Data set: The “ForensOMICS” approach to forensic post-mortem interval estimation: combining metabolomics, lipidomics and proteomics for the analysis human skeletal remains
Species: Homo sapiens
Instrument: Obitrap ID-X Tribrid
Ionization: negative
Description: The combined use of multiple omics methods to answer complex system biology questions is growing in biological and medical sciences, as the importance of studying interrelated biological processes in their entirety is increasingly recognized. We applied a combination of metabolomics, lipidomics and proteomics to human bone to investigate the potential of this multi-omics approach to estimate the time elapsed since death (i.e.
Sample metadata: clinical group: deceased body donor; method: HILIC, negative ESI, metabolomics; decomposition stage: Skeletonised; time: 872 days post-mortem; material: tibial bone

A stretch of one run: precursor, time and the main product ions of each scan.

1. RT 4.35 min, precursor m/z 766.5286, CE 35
186.124;4 / 461.392;11 / 462.395;11 / 463.398;7 / 479.403;12 / 480.405;10 / 481.409;14 / 509.415;5 / 510.415;7 / 511.418;8 / 718.553;9 / 720.560;100 / 730.554;7 / 766.526;14

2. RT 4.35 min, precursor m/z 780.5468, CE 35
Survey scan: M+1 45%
95.122;3 / 101.935;3 / 130.087;5 / 162.812;6 / 165.019;4 / 386.672;6 / 460.388;22 / 478.400;20 / 508.408;7 / 563.146;6 / 704.344;6 / 717.551;67 / 780.546;100

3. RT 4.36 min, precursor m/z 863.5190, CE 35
93.922;11 / 100.933;100 / 115.920;50 / 123.943;15 / 144.923;46 / 156.182;17 / 158.975;27 / 173.847;18 / 248.936;22 / 568.760;27 / 594.787;25 / 776.232;25

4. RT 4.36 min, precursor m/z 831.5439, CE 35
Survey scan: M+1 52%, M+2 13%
96.959;4 / 112.985;100 / 139.006;14 / 460.389;6 / 478.400;4 / 717.551;20

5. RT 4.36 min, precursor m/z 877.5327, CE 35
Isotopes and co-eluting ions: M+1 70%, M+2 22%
100.933;61 / 115.920;51 / 158.975;100

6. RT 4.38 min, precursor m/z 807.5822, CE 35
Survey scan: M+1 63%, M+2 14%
100.134;3 / 112.985;8 / 120.988;3 / 130.087;4 / 134.105;3 / 135.106;4 / 168.114;7 / 460.389;35 / 478.399;37 / 508.409;15 / 629.520;5 / 717.551;100 / 761.421;8 / 761.576;5

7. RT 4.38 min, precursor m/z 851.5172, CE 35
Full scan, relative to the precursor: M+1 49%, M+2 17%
99.925;3 / 100.933;72 / 115.920;53 / 158.975;100 / 344.141;3 / 576.799;3

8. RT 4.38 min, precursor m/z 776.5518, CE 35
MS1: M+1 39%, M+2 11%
129.103;4 / 130.087;6 / 135.059;4 / 139.101;5 / 168.113;6 / 186.124;9 / 234.013;7 / 268.956;6 / 312.263;7 / 434.373;45 / 452.384;46 / 482.395;25 / 691.535;100 / 730.555;38

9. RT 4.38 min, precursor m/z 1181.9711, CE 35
225.185;26 / 247.795;23 / 341.826;22 / 434.374;32 / 452.385;54 / 478.398;41 / 489.429;47 / 526.781;24 / 691.534;100 / 717.551;76 / 751.083;26 / 1002.995;23 / 1023.982;24 / 1093.020;23

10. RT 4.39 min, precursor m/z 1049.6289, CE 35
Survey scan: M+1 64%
162.054;7 / 162.176;9 / 170.124;7 / 184.878;7 / 259.754;9 / 290.207;9 / 300.337;11 / 347.271;10 / 510.214;12 / 516.154;13 / 701.351;10 / 813.283;10 / 967.867;11 / 1003.623;100

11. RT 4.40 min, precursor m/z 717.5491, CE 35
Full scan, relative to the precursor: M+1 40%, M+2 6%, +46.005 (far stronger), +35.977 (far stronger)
89.082;17 / 157.852;16 / 177.873;16 / 216.860;16 / 365.950;17 / 446.375;19 / 460.393;49 / 465.927;16 / 478.402;39 / 508.413;20 / 551.676;18 / 657.498;26 / 702.614;17 / 717.558;100

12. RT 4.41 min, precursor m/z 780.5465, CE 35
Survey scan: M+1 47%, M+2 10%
282.280;11 / 326.168;10 / 351.047;10 / 392.680;12 / 460.387;13 / 478.399;11 / 505.419;13 / 508.407;11 / 558.972;11 / 717.551;75 / 720.537;34 / 731.886;12 / 744.569;29 / 780.546;100

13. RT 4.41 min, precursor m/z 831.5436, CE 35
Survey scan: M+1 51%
112.985;100 / 116.057;4 / 121.117;3 / 139.006;4 / 155.938;4 / 183.033;4 / 219.061;4 / 262.203;4 / 355.901;6 / 380.240;5 / 649.044;6 / 717.553;17 / 760.294;5

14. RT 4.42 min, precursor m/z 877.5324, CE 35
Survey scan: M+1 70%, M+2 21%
100.933;64 / 115.920;48 / 158.975;100 / 801.487;3

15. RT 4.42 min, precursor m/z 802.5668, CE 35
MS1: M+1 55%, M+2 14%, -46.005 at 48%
130.087;8 / 163.854;3 / 168.113;5 / 186.124;6 / 308.294;4 / 377.313;5 / 381.284;4 / 425.277;4 / 460.389;41 / 478.399;41 / 508.410;18 / 516.676;3 / 717.551;100

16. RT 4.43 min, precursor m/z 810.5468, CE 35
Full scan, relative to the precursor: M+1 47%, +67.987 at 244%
90.060;1 / 90.063;2 / 96.969;9 / 145.944;2 / 149.170;2 / 170.847;2 / 255.880;2 / 259.021;5 / 282.986;2 / 295.879;2 / 359.233;2 / 648.495;45 / 718.575;2 / 810.546;100

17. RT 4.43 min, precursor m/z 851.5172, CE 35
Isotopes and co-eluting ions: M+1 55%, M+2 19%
100.933;86 / 115.920;44 / 128.146;8 / 145.861;8 / 155.957;9 / 158.975;100 / 177.983;9 / 206.881;8 / 212.180;9 / 297.779;10 / 336.003;10 / 411.019;12 / 686.796;11 / 742.628;10

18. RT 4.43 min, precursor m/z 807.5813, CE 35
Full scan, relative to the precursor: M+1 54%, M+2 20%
186.124;12 / 217.104;11 / 219.023;11 / 228.007;12 / 250.803;13 / 460.390;36 / 478.399;35 / 508.409;23 / 531.786;13 / 607.716;14 / 647.941;13 / 717.551;100 / 761.417;34 / 761.571;18

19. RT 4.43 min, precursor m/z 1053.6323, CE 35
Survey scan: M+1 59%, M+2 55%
169.010;5 / 181.093;5 / 329.917;4 / 334.968;5 / 418.208;8 / 499.655;5 / 536.252;7 / 559.411;6 / 610.955;5 / 691.343;6 / 973.632;28 / 990.637;8 / 1015.642;18 / 1017.659;100

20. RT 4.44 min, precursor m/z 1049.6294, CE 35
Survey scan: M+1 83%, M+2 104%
144.870;3 / 275.766;5 / 340.411;4 / 365.159;6 / 649.136;4 / 812.007;6 / 814.349;4 / 959.682;5 / 1003.624;100

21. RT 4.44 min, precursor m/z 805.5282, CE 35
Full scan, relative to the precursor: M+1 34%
95.098;10 / 104.113;11 / 112.985;91 / 125.133;14 / 267.022;19 / 301.787;17 / 458.406;20 / 614.120;18 / 627.518;100 / 691.533;22 / 759.617;40 / 805.520;57

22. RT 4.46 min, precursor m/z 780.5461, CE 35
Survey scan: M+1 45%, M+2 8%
130.086;12 / 146.835;11 / 150.060;11 / 164.199;13 / 166.029;14 / 440.336;14 / 487.409;31 / 504.413;20 / 505.418;17 / 717.552;47 / 719.269;14 / 720.538;32 / 744.568;56 / 780.549;100

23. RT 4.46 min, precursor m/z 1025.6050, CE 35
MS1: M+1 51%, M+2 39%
105.002;6 / 127.894;7 / 133.842;6 / 309.762;10 / 446.058;11 / 945.602;25 / 989.630;100 / 994.228;10

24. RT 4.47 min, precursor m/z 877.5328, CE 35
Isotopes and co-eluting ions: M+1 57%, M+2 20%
99.925;5 / 100.933;59 / 115.920;50 / 120.066;3 / 137.083;4 / 158.975;100 / 349.730;5 / 363.757;4 / 406.774;4 / 525.708;5 / 608.699;4

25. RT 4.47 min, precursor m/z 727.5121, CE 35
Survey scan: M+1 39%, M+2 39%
107.062;7 / 112.985;13 / 168.114;12 / 247.192;8 / 354.004;8 / 434.376;33 / 438.229;8 / 452.387;40 / 466.404;11 / 482.395;8 / 518.922;9 / 564.525;8 / 691.541;100 / 727.517;66

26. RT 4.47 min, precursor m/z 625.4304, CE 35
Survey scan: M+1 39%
100.933;12 / 115.920;11 / 146.867;9 / 267.214;78 / 311.204;100 / 313.219;96 / 313.754;9 / 315.061;14 / 447.159;13 / 579.254;9 / 625.428;50

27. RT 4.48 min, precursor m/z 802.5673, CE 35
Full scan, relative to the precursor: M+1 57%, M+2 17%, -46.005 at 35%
123.105;5 / 144.986;5 / 171.832;5 / 173.039;8 / 199.935;6 / 264.819;7 / 328.068;7 / 356.413;7 / 460.389;38 / 478.400;34 / 508.410;21 / 652.817;7 / 689.803;8 / 717.551;100

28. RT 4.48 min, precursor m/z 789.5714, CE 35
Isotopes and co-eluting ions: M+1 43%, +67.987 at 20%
130.087;5 / 168.113;4 / 186.124;4 / 381.286;3 / 403.330;5 / 486.404;37 / 504.415;28 / 531.320;14 / 534.426;14 / 743.566;100

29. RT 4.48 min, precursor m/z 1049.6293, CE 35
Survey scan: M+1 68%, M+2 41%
218.876;3 / 314.329;4 / 324.173;3 / 365.159;5 / 582.034;4 / 653.409;4 / 671.449;7 / 1003.624;100 / 1008.560;4

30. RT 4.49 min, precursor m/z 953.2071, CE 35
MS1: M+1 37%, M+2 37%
117.871;55 / 139.853;63 / 228.987;74 / 242.786;85 / 244.921;98 / 316.704;86 / 390.941;76 / 456.446;76 / 487.388;88 / 505.595;79 / 520.392;86 / 544.358;86 / 609.950;89 / 651.751;100

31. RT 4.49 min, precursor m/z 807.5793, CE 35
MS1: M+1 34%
236.118;22 / 239.059;26 / 402.462;28 / 454.954;23 / 460.387;49 / 478.400;34 / 519.194;27 / 611.311;27 / 616.268;25 / 696.771;31 / 707.083;25 / 717.553;100 / 761.248;25 / 761.419;25

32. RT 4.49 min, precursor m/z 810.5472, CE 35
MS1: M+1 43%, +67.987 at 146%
166.077;5 / 245.756;5 / 258.167;5 / 275.279;5 / 344.828;5 / 373.085;5 / 375.386;5 / 382.164;5 / 423.201;5 / 505.614;5 / 527.997;5 / 648.496;38 / 808.705;5 / 810.547;100

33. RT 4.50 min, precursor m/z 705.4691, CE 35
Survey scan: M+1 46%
152.995;5 / 239.202;18 / 241.218;48 / 253.218;19 / 255.234;9 / 311.883;4 / 326.050;5 / 705.474;100

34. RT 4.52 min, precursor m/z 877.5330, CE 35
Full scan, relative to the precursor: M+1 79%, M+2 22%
100.933;57 / 112.912;10 / 113.982;8 / 115.920;69 / 115.924;12 / 138.079;8 / 154.009;11 / 158.975;100 / 178.783;10 / 218.070;12 / 313.940;11 / 319.664;11 / 437.358;15 / 449.132;11

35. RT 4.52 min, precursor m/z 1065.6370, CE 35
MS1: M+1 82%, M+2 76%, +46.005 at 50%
244.763;8 / 478.658;8 / 486.757;10 / 536.250;14 / 568.706;9 / 580.281;9 / 648.169;9 / 835.739;8 / 946.190;8 / 967.619;13 / 985.636;39 / 1019.665;12 / 1029.657;100 / 1065.624;17

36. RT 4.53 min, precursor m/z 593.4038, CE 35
102.004;80 / 102.129;78 / 209.190;100 / 313.220;83 / 403.338;97 / 550.106;81

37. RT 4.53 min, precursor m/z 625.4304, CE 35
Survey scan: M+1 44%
100.933;16 / 137.908;11 / 214.179;11 / 267.160;11 / 267.214;78 / 279.231;30 / 311.204;79 / 313.219;100 / 315.061;16 / 447.158;21 / 526.135;11 / 579.251;17 / 625.431;48

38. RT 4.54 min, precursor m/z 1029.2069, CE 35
488.423;72 / 542.066;64 / 549.064;69 / 628.364;83 / 666.931;76 / 711.074;79 / 797.996;75 / 894.739;100

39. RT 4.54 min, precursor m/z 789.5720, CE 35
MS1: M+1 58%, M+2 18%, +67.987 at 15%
130.086;6 / 146.004;4 / 163.190;5 / 192.172;4 / 260.798;5 / 403.769;5 / 486.405;47 / 504.415;45 / 520.410;6 / 531.320;10 / 534.425;19 / 698.836;6 / 738.551;5 / 743.566;100

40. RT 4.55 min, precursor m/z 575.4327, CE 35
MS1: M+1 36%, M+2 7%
241.216;100 / 333.209;26 / 575.433;92

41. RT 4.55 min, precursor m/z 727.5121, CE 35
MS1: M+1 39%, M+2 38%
91.883;7 / 112.986;9 / 118.132;6 / 298.250;6 / 311.224;6 / 342.923;5 / 375.342;6 / 448.392;44 / 466.403;37 / 496.412;13 / 591.930;6 / 691.541;100 / 727.517;66

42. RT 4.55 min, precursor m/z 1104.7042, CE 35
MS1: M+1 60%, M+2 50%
249.977;5 / 311.135;6 / 339.096;5 / 354.894;6 / 418.838;5 / 497.307;16 / 532.313;6 / 537.088;6 / 600.487;5 / 601.333;9 / 756.426;6 / 1024.703;100 / 1066.662;6 / 1068.728;35

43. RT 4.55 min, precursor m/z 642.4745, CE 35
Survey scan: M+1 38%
79.957;5 / 100.110;2 / 188.914;2 / 217.064;2 / 219.174;2 / 272.189;2 / 301.301;3 / 340.776;2 / 376.251;3 / 464.273;3 / 506.322;3 / 596.532;2 / 598.010;2 / 642.475;100

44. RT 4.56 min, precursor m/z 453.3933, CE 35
112.985;100 / 180.911;13 / 180.971;12 / 188.043;8 / 208.948;8 / 227.201;46 / 248.899;20 / 248.959;37 / 275.698;8 / 281.053;9 / 316.886;13 / 439.540;7

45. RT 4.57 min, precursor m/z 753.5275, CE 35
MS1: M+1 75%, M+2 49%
130.086;5 / 186.124;4 / 186.995;4 / 331.179;4 / 429.169;4 / 460.388;16 / 474.404;17 / 478.399;15 / 492.416;20 / 508.411;9 / 706.347;4 / 707.559;9 / 717.551;100 / 753.527;48

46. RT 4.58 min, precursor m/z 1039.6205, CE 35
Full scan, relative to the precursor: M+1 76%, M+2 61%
128.100;3 / 215.080;6 / 266.808;5 / 294.906;4 / 352.738;5 / 355.881;5 / 376.824;6 / 652.103;5 / 663.311;9 / 707.338;6 / 864.944;5 / 959.620;29 / 1003.643;100 / 1039.612;5

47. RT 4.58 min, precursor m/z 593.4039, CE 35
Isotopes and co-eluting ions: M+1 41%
88.954;93 / 246.823;90 / 273.187;91 / 331.737;84 / 345.178;100 / 395.238;99 / 540.665;90

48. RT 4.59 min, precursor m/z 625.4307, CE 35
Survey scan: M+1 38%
106.888;9 / 221.154;16 / 267.214;76 / 279.232;15 / 297.009;9 / 297.242;25 / 311.204;100 / 313.219;73 / 315.061;15 / 427.316;10 / 447.159;25 / 512.546;9 / 579.253;10 / 625.430;30

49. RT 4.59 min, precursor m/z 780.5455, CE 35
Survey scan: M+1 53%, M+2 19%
177.947;18 / 288.838;19 / 290.195;21 / 377.278;28 / 407.985;19 / 424.500;19 / 486.405;29 / 487.408;44 / 504.418;24 / 576.437;30 / 631.743;20 / 694.720;21 / 744.570;73 / 780.541;100

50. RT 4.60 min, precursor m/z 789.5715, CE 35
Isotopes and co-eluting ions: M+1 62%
130.086;5 / 168.113;5 / 169.181;4 / 186.124;4 / 285.165;4 / 335.894;4 / 389.939;4 / 416.987;4 / 425.274;5 / 486.405;33 / 504.415;35 / 534.426;18 / 694.993;4 / 743.567;100

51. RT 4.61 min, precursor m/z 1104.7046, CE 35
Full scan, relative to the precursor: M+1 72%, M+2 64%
240.797;6 / 361.805;6 / 492.992;6 / 497.308;11 / 573.248;7 / 601.333;18 / 749.071;7 / 772.239;6 / 899.662;7 / 906.772;6 / 996.102;6 / 1024.702;100 / 1066.649;7 / 1068.729;43

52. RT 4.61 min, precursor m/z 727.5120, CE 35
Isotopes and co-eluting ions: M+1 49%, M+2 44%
85.929;7 / 100.903;6 / 112.985;8 / 127.095;6 / 130.087;10 / 265.138;7 / 313.695;6 / 332.256;6 / 355.234;6 / 448.392;31 / 466.402;37 / 496.412;12 / 691.541;100 / 727.518;53

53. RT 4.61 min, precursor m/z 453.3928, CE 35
112.985;100 / 148.147;8 / 179.816;8 / 180.912;12 / 180.921;12 / 180.972;14 / 227.201;54 / 245.829;8 / 248.899;31 / 248.960;26 / 291.735;7 / 300.284;8 / 302.260;9 / 316.886;14

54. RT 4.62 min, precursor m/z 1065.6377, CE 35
127.085;6 / 139.827;5 / 155.996;7 / 189.073;7 / 243.242;8 / 263.816;7 / 505.006;7 / 872.571;9 / 985.634;24 / 1029.659;100

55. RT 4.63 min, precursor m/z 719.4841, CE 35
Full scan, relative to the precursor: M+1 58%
144.134;5 / 192.090;4 / 203.251;5 / 220.166;5 / 241.218;82 / 267.233;49 / 290.795;5 / 294.022;5 / 347.054;5 / 441.716;7 / 719.490;100

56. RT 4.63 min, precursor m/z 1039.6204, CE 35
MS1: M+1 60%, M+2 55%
164.071;6 / 299.684;4 / 322.979;4 / 390.176;9 / 528.666;5 / 550.264;9 / 663.314;8 / 959.617;30 / 985.634;5 / 1003.644;100 / 1039.626;5

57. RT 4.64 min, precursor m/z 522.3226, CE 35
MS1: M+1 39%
84.033;91 / 112.985;100 / 128.870;87 / 135.957;80 / 142.995;77 / 200.012;100 / 228.240;96 / 236.259;91 / 251.753;87

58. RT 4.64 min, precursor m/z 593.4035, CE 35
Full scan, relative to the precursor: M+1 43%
120.053;52 / 122.165;50 / 124.157;55 / 154.099;55 / 161.897;57 / 179.897;50 / 209.190;75 / 313.218;100 / 437.884;62 / 526.798;53

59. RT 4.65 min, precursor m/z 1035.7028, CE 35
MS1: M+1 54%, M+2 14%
241.926;6 / 287.983;6 / 368.192;8 / 393.167;5 / 451.229;11 / 456.720;6 / 495.243;38 / 496.250;9 / 555.439;6 / 753.031;7 / 794.074;6 / 901.647;68 / 945.672;100 / 989.699;33

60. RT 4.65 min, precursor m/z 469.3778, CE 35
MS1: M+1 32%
112.984;2 / 167.177;2 / 186.079;3 / 201.102;3 / 228.015;2 / 291.244;2 / 311.367;2 / 315.061;3 / 333.071;5 / 423.121;3 / 451.368;3 / 469.378;100

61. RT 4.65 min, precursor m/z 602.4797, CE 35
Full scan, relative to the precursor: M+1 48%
97.985;1 / 163.154;1 / 179.085;1 / 235.932;1 / 252.303;1 / 254.229;1 / 333.209;3 / 350.235;1 / 505.304;1 / 515.242;1 / 602.480;100

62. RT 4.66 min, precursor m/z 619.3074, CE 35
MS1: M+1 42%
93.040;12 / 100.933;91 / 104.871;10 / 111.871;11 / 115.920;48 / 158.975;100 / 170.196;10 / 233.104;10 / 249.144;11 / 573.348;14

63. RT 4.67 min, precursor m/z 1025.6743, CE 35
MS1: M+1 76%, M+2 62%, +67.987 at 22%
115.892;5 / 155.819;7 / 171.995;6 / 181.997;7 / 190.014;7 / 251.071;7 / 462.356;9 / 495.244;51 / 901.645;79 / 945.671;100 / 989.698;49 / 1025.675;19

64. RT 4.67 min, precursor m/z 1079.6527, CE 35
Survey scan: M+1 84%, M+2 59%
214.118;3 / 418.207;9 / 536.249;6 / 550.262;4 / 677.328;5 / 691.340;4 / 892.520;3 / 981.638;6 / 999.648;37 / 1043.549;4 / 1043.674;100 / 1079.654;4

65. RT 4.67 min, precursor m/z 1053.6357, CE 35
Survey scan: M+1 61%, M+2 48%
164.071;5 / 172.108;4 / 418.208;10 / 536.249;9 / 635.318;4 / 677.330;11 / 721.353;4 / 929.597;4 / 946.671;3 / 955.624;5 / 973.633;40 / 990.704;3 / 1017.659;100 / 1053.637;7

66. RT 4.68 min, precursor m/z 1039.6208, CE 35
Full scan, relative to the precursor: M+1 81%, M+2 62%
114.924;4 / 128.005;5 / 128.059;4 / 203.082;7 / 269.047;7 / 306.892;6 / 354.216;7 / 390.176;13 / 428.997;7 / 513.671;9 / 529.907;8 / 959.617;20 / 1003.644;100 / 1039.611;9

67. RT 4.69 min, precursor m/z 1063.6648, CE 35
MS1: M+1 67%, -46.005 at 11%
172.108;4 / 203.081;4 / 214.118;6 / 232.109;3 / 418.206;12 / 536.249;9 / 539.668;3 / 673.708;3 / 677.328;11 / 702.352;3 / 934.768;4 / 973.635;41 / 1017.659;100

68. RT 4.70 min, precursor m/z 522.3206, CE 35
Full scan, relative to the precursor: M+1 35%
74.478;14 / 88.194;11 / 93.374;12 / 93.572;16 / 125.309;13 / 143.753;12 / 173.403;100 / 173.412;37 / 187.605;14 / 375.835;12 / 392.002;12

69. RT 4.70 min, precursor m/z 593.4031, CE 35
74.993;62 / 82.933;67 / 107.853;66 / 108.985;60 / 120.902;65 / 185.850;61 / 205.004;63 / 269.010;65 / 313.219;100 / 489.900;67 / 571.961;67

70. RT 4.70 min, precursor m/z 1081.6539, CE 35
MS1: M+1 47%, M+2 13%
143.886;4 / 148.815;6 / 148.986;5 / 168.206;5 / 180.951;5 / 211.760;5 / 691.933;6 / 881.074;6 / 1000.654;26 / 1002.651;8 / 1019.662;17 / 1038.714;14 / 1044.679;100 / 1046.685;32

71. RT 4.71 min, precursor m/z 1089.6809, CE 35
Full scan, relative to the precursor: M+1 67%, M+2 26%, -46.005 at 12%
172.108;3 / 214.118;4 / 418.208;10 / 536.249;8 / 677.328;8 / 721.351;4 / 981.641;4 / 999.650;44 / 1043.675;100

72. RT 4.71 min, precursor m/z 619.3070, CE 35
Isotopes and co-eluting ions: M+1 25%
79.951;29 / 100.933;60 / 115.920;48 / 139.055;33 / 140.058;36 / 158.975;100 / 268.271;35 / 326.765;35 / 465.060;32 / 475.049;33 / 496.901;34

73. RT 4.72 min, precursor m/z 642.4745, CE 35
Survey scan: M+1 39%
79.957;3 / 106.876;1 / 139.022;1 / 186.916;1 / 228.984;1 / 231.075;1 / 269.815;1 / 269.843;1 / 359.224;2 / 376.250;7 / 464.273;3 / 506.323;2 / 596.369;5 / 642.475;100

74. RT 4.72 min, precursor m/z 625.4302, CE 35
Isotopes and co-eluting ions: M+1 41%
100.933;7 / 158.975;8 / 180.192;6 / 221.153;7 / 236.104;7 / 239.184;8 / 267.214;100 / 279.232;21 / 311.204;72 / 313.219;49 / 367.295;10 / 387.164;6 / 529.359;7 / 625.430;38

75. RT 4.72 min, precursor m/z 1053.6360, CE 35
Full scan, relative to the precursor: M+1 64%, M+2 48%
172.108;3 / 214.118;4 / 418.207;9 / 536.249;7 / 677.328;9 / 955.621;3 / 973.633;35 / 1017.660;100 / 1053.638;6

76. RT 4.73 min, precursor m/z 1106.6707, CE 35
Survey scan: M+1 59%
185.778;7 / 192.181;7 / 258.966;7 / 275.232;8 / 418.207;8 / 459.119;7 / 495.056;8 / 621.204;9 / 657.510;8 / 794.448;8 / 999.649;36 / 1001.222;9 / 1043.677;100 / 1105.090;8

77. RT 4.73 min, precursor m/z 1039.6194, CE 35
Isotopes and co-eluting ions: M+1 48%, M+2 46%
101.014;9 / 102.046;9 / 116.153;8 / 135.843;11 / 163.010;12 / 212.983;14 / 344.072;14 / 708.412;19 / 959.618;36 / 967.777;16 / 1003.640;100

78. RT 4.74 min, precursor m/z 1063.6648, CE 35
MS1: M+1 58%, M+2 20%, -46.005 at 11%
172.108;5 / 418.207;9 / 536.249;9 / 635.315;3 / 677.328;9 / 721.354;6 / 943.625;3 / 955.626;4 / 973.634;37 / 1017.659;100

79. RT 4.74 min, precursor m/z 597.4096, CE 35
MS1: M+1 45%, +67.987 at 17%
275.330;58 / 348.333;64 / 381.371;100 / 405.663;51 / 533.525;64 / 538.580;54 / 557.359;64

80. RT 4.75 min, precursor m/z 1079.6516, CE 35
172.108;4 / 214.118;4 / 418.208;7 / 536.248;8 / 677.328;8 / 721.355;4 / 981.640;4 / 999.650;39 / 1043.675;100 / 1079.653;7

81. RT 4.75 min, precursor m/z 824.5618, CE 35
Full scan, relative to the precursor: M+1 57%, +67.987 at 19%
90.003;2 / 92.106;3 / 96.969;8 / 97.070;2 / 132.924;3 / 237.909;3 / 556.572;5 / 662.511;30 / 824.563;100

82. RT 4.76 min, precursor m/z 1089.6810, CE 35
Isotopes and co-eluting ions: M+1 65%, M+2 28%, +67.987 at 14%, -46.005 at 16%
172.108;4 / 214.119;4 / 418.208;11 / 536.248;6 / 677.327;10 / 682.598;3 / 721.346;3 / 999.649;42 / 1043.675;100

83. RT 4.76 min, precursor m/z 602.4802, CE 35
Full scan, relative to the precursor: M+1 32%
210.176;2 / 211.062;2 / 297.103;2 / 495.773;2 / 602.480;100

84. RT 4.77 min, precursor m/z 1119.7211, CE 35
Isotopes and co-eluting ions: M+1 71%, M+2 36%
133.925;5 / 194.950;7 / 198.941;6 / 217.063;6 / 244.003;7 / 398.312;7 / 460.553;6 / 616.352;7 / 923.930;7 / 968.386;8 / 1039.721;100 / 1073.682;6 / 1083.748;31 / 1119.706;12

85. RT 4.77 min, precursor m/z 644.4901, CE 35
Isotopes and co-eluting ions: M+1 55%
106.061;2 / 111.091;2 / 298.856;2 / 359.225;3 / 374.346;2 / 376.251;4 / 404.247;2 / 466.476;2 / 475.260;2 / 644.490;100

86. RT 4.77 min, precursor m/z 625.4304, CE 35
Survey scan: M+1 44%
239.183;8 / 257.212;10 / 267.214;100 / 279.232;17 / 296.168;7 / 311.204;86 / 313.219;43 / 315.062;10 / 323.306;9 / 345.190;9 / 367.295;19 / 405.427;7 / 410.504;8 / 625.430;37

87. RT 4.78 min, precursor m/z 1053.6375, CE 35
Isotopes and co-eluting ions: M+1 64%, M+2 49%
172.108;4 / 214.118;4 / 215.081;4 / 418.207;12 / 467.228;3 / 536.250;7 / 677.328;9 / 721.355;4 / 955.624;6 / 973.633;39 / 1017.660;100 / 1053.634;5

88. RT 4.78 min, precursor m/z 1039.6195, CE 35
135.877;43 / 143.033;46 / 145.182;45 / 214.151;64 / 249.273;53 / 310.888;58 / 384.434;73 / 473.374;100 / 475.747;64 / 678.431;75 / 818.006;74 / 1003.636;73

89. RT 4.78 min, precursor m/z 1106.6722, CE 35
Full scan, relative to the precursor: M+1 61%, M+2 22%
149.072;10 / 159.090;8 / 182.197;11 / 183.867;11 / 187.164;9 / 211.913;10 / 242.123;10 / 355.212;12 / 405.774;14 / 536.250;11 / 566.807;14 / 850.432;11 / 999.647;44 / 1043.675;100

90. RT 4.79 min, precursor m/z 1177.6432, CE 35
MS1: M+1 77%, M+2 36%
115.920;66 / 140.999;33 / 157.972;35 / 158.975;100 / 160.919;35 / 372.100;40 / 395.472;40 / 403.286;39 / 463.671;44 / 564.461;42 / 611.656;46 / 798.731;40 / 1134.684;52 / 1156.290;43

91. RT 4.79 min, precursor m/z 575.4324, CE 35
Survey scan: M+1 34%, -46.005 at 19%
112.985;83 / 179.101;19 / 181.910;16 / 182.897;20 / 227.200;24 / 241.216;100 / 575.433;88
